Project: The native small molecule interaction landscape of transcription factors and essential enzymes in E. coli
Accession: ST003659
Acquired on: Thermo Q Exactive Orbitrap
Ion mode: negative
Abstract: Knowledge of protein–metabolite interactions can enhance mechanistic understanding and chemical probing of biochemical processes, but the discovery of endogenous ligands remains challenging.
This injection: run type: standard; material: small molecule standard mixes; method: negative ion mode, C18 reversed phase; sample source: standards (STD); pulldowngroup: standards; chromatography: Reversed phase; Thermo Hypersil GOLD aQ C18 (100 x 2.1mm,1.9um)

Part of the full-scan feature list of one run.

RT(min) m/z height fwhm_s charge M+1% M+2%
3.54 436.103 4.3e4 6 - - -
3.54 231.985 3.9e4 12 - - -
3.54 537.059 3.4e4 15 - - -
3.54 164.969 3.4e4 29 - - -
3.54 382.895 3.1e4 46 - - -
3.55 328.076 9.0e4 4 - - -
3.55 473.049 8.7e4 4 - - -
3.55 431.039 6.7e4 4 - - -
3.55 248.941 5.1e4 50 - - -
3.55 203.101 4.9e4 7 - - -
3.55 501.044 4.9e4 5 - - -
3.55 475.011 4.3e4 4 - - -
3.57 201.112 1.1e5 10 - - -
3.57 264.928 7.1e4 7 - - -
3.57 249.951 4.3e4 9 - - -
3.57 196.979 3.8e4 45 - - -
3.59 170.067 9.0e4 37 - - -
3.60 209.960 1.1e5 254 - - -
3.60 368.878 1.1e5 95 - - -
3.60 322.927 8.3e4 86 - - -
3.60 434.856 7.6e4 84 - - -
3.60 395.876 7.0e4 49 - - -
3.60 431.228 6.5e4 39 - - -
3.62 283.169 1.2e5 4 - - -
3.62 264.918 1.1e5 120 - - -
3.62 366.897 8.8e4 13 - - -
3.62 390.882 7.9e4 69 - - -
3.62 545.155 6.5e4 4 - - -
3.62 594.807 6.3e4 15 - - -
3.62 606.770 5.7e4 33 - - -
3.62 348.870 5.3e4 9 - - -
3.62 562.852 5.1e4 7 - - -
3.62 258.943 4.8e4 9 - - -
3.62 342.146 4.5e4 32 - - -
3.62 506.841 4.3e4 63 - - -
3.62 546.820 4.2e4 35 - - -
3.62 456.841 4.2e4 18 - - -
3.63 451.051 1.1e5 4 - - -
3.63 258.011 1.1e5 4 - - -
3.63 189.091 1.1e5 4 - - -
3.63 433.058 1.1e5 5 - - -
3.63 171.026 8.2e4 4 - - -
3.63 559.006 7.7e4 7 - - -
3.63 564.813 7.6e4 46 - - -
3.63 404.881 5.4e4 37 - - -
3.63 211.133 5.3e4 12 - - -
3.63 324.888 5.0e4 169 - - -
3.63 448.871 4.9e4 48 - - -
3.65 162.954 7.8e4 11 - - -
3.65 172.993 6.8e4 5 - - -
3.65 364.847 5.5e4 21 - - -
3.66 204.987 1.2e5 92 - - -
3.66 564.795 4.7e4 70 - - -
3.68 360.889 8.2e4 104 - - -
3.68 562.798 6.8e4 26 - - -
3.68 548.836 6.2e4 81 - - -
3.68 422.839 5.8e4 21 - - -
3.68 388.903 5.0e4 38 - - -
3.68 233.983 3.8e4 8 - - -
3.70 478.828 1.1e5 91 - - -
3.71 402.884 1.1e5 86 - - -
3.71 266.951 9.3e4 163 - - -
3.71 343.080 8.6e4 10 - - -
3.71 266.916 6.6e4 103 - - -
3.71 408.876 6.5e4 59 - - -
3.71 219.967 5.9e4 85 - - -
3.71 506.860 5.3e4 28 - - -
3.71 206.985 5.1e4 24 - - -
3.71 338.903 4.7e4 7 - - -
3.71 238.921 4.2e4 9 - - -
3.73 298.047 1.1e5 11 - - -
3.73 309.153 1.0e5 10 - - -
3.73 343.117 8.3e4 9 - - -
3.73 253.083 7.3e4 13 - - -
3.73 457.080 5.4e4 6 - - -
3.73 340.884 5.0e4 23 - - -
3.73 162.121 5.0e4 5 - - -
3.73 255.159 4.9e4 8 - - -
3.73 181.261 4.5e4 4 - - -
3.73 283.155 4.2e4 10 - - -
3.73 520.823 4.2e4 9 - - -
3.74 450.833 7.1e4 84 - - -
3.74 250.939 6.9e4 83 - - -
3.74 441.066 6.8e4 7 - - -
3.74 327.086 6.5e4 10 - - -
3.74 587.001 5.9e4 8 - - -
3.74 461.836 5.9e4 11 - - -
3.74 571.023 4.4e4 7 - - -
3.76 436.854 7.6e4 65 - - -
3.76 217.144 7.3e4 4 - - -
3.76 420.876 6.3e4 40 - - -
3.76 186.018 5.4e4 8 - - -
3.76 344.911 5.2e4 14 - - -
3.76 506.806 5.0e4 12 - - -
3.76 321.931 4.6e4 18 - - -
3.76 502.248 4.6e4 5 - - -
3.76 452.849 4.5e4 9 - - -
3.76 364.919 4.2e4 48 - - -
3.78 352.901 7.9e4 69 - - -
3.78 387.202 4.9e4 11 - - -
3.78 290.973 4.6e4 10 - - -
3.78 241.108 4.1e4 8 - - -
3.78 534.802 4.0e4 9 - - -
3.79 306.950 9.2e4 73 - - -
3.79 480.825 7.2e4 60 - - -
3.79 177.074 7.0e4 43 - - -
3.79 307.097 5.0e4 9 - - -
3.79 452.831 4.5e4 10 - - -
3.79 343.212 4.4e4 10 - - -
3.79 324.906 4.3e4 9 - - -
3.79 518.861 3.8e4 7 - - -
3.81 199.133 1.2e5 9 - - -
3.81 494.823 6.0e4 10 - - -
3.81 488.831 5.6e4 84 - - -
3.81 360.054 5.4e4 8 - - -
3.81 222.924 4.9e4 21 - - -
3.81 540.811 4.9e4 13 - - -
3.81 332.060 4.5e4 10 - - -
3.81 317.160 3.8e4 11 - - -
3.82 435.113 1.2e5 4 - - -
3.82 304.952 1.2e5 96 - - -
3.82 550.834 8.2e4 64 - - -
3.82 464.849 8.1e4 74 - - -
3.82 215.128 7.8e4 14 - - -
3.82 573.147 7.5e4 4 - - -
3.82 319.932 7.2e4 107 - - -
3.82 201.149 7.1e4 9 - - -
3.82 352.883 5.1e4 23 - - -
3.82 325.202 5.1e4 5 - - -
3.82 554.826 4.3e4 8 - - -
3.82 266.932 4.2e4 8 - - -
3.82 492.790 4.0e4 8 - - -
3.82 492.880 3.4e4 9 - - -
3.84 321.174 1.0e5 9 - - -
3.84 462.833 8.7e4 122 - - -
3.84 703.368 4.7e4 4 - - -
3.84 227.128 4.6e4 14 - - -
3.84 196.979 4.5e4 20 - - -
3.84 256.236 3.7e4 11 - - -
3.85 410.931 4.6e4 5 - - -
3.85 293.914 4.4e4 13 - - -
3.85 227.201 4.1e4 21 - - -
3.87 526.047 1.1e5 4 - - -
3.87 650.012 8.9e4 5 - - -
3.87 380.113 8.8e4 4 - - -
3.87 486.085 8.4e4 4 - - -
3.89 494.058 1.2e5 4 - - -
3.89 522.818 5.6e4 37 - - -
3.89 285.170 5.2e4 24 - - -
3.89 192.947 3.6e4 6 - - -
3.90 353.200 7.7e4 12 - - -
3.90 271.191 7.4e4 20 - - -
3.90 331.950 5.0e4 17 - - -
3.90 536.817 4.4e4 14 - - -
3.92 349.926 8.3e4 117 - - -
3.92 478.864 4.8e4 20 - - -
3.92 305.953 4.3e4 8 - - -
3.92 159.981 3.9e4 5 - - -
3.93 203.101 6.6e4 23 - - -
3.93 427.147 4.9e4 7 - - -
3.95 441.126 7.2e4 9 - - -
3.95 219.003 6.8e4 52 - - -
3.97 345.109 1.1e5 3 - - -
3.97 494.859 4.2e4 6 - - -
3.98 421.203 9.6e4 4 - - -
4.00 462.851 1.2e5 35 - - -
4.00 414.901 1.1e5 107 - - -
4.00 303.057 1.1e5 5 - - -
4.00 436.872 1.0e5 84 - - -
4.00 397.225 6.6e4 12 - - -
4.00 373.185 6.1e4 8 - - -
4.00 566.811 5.7e4 60 - - -
4.00 448.871 5.2e4 11 - - -
4.00 266.890 4.9e4 29 - - -
4.00 564.795 4.4e4 11 - - -
4.00 422.890 4.3e4 10 - - -
4.00 233.983 4.2e4 8 - - -
4.01 326.114 1.0e5 4 - - -
4.01 490.846 1.0e5 114 - - -
4.01 337.184 6.5e4 14 - - -
4.01 333.948 6.2e4 51 - - -
4.01 200.988 5.5e4 54 - - -
4.01 357.191 5.3e4 13 - - -
4.01 243.066 5.3e4 4 - - -
4.01 382.894 4.6e4 30 - - -
4.01 388.904 4.3e4 7 - - -
4.01 452.849 4.1e4 7 - - -
4.01 464.883 4.0e4 8 - - -
4.03 225.024 1.0e5 4 - - -
4.03 476.866 8.6e4 91 - - -
4.03 440.863 6.9e4 39 - - -
4.03 263.943 6.2e4 26 - - -
4.03 183.011 5.7e4 46 - - -
4.03 441.251 5.2e4 5 - - -
4.03 215.092 5.0e4 21 - - -
4.03 364.938 4.9e4 18 - - -
4.03 250.955 4.9e4 12 - - -
4.03 509.857 4.5e4 8 - - -
4.03 280.932 4.0e4 8 - - -
4.03 253.180 3.7e4 4 - - -
